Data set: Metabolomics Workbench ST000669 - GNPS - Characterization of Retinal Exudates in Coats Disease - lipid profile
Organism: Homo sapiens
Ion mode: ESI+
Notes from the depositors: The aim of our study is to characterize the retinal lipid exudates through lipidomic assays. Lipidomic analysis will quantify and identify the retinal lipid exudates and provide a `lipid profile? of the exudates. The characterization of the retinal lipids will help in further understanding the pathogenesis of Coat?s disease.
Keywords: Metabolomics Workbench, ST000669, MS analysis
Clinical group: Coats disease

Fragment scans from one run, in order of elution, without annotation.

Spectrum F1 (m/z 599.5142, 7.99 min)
**mid (5-30%)** 59.0615, 59.0695
**high (above 30% of base peak)** 599.5137

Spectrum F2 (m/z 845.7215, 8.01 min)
**mid (5-30%)** 184.0738, 786.5485, 845.7152
**high (above 30% of base peak)** 787.6664

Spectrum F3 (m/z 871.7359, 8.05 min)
**mid (5-30%)** 184.0734, 871.7346
**high (above 30% of base peak)** 813.6826

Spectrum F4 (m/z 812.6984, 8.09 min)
**low (below 5%)** 264.2670, 265.2705
**mid (5-30%)** 185.0762, 614.6146
**high (above 30% of base peak)** 184.0731, 632.6309, 650.6423, 794.6733

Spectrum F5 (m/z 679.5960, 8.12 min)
**low (below 5%)** 264.2726, 414.3052, 661.6265
**mid (5-30%)** 59.0626, 369.3448, 383.3288, 619.1851
**high (above 30% of base peak)** 679.5875

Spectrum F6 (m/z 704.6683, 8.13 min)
**low (below 5%)** 185.0748, 335.2180, 336.2240, 369.3513, 628.5903, 628.6063, 646.6138
**mid (5-30%)** 59.0625, 184.0725
**high (above 30% of base peak)** 704.6615

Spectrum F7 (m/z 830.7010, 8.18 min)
**low (below 5%)** 282.2849, 632.6392, 770.6067, 813.6917
**mid (5-30%)** 184.0716, 772.5872, 772.6192, 812.6833
**high (above 30% of base peak)** 650.6457, 668.6512

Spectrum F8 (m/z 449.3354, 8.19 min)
**high (above 30% of base peak)** 59.0625

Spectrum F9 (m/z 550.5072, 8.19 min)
**mid (5-30%)** 107.0488, 108.0521, 150.0625, 151.0652, 167.0707, 168.0715, 419.3490, 476.4171, 533.4881
**high (above 30% of base peak)** 149.0598, 420.3547, 421.3565, 477.4203, 550.5107

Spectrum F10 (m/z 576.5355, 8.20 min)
**mid (5-30%)** 233.1846, 559.3641
**high (above 30% of base peak)** 576.5278

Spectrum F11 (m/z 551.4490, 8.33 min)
**mid (5-30%)** 107.0482, 108.0531, 150.0639, 151.0615, 169.0788, 420.3490, 476.4125, 477.4212, 534.4627, 534.5020
**high (above 30% of base peak)** 149.0592, 421.3541, 422.3605, 478.4195

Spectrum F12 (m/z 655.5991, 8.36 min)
**mid (5-30%)** 59.0678
**high (above 30% of base peak)** 59.0617, 355.2779, 620.5723, 655.6054
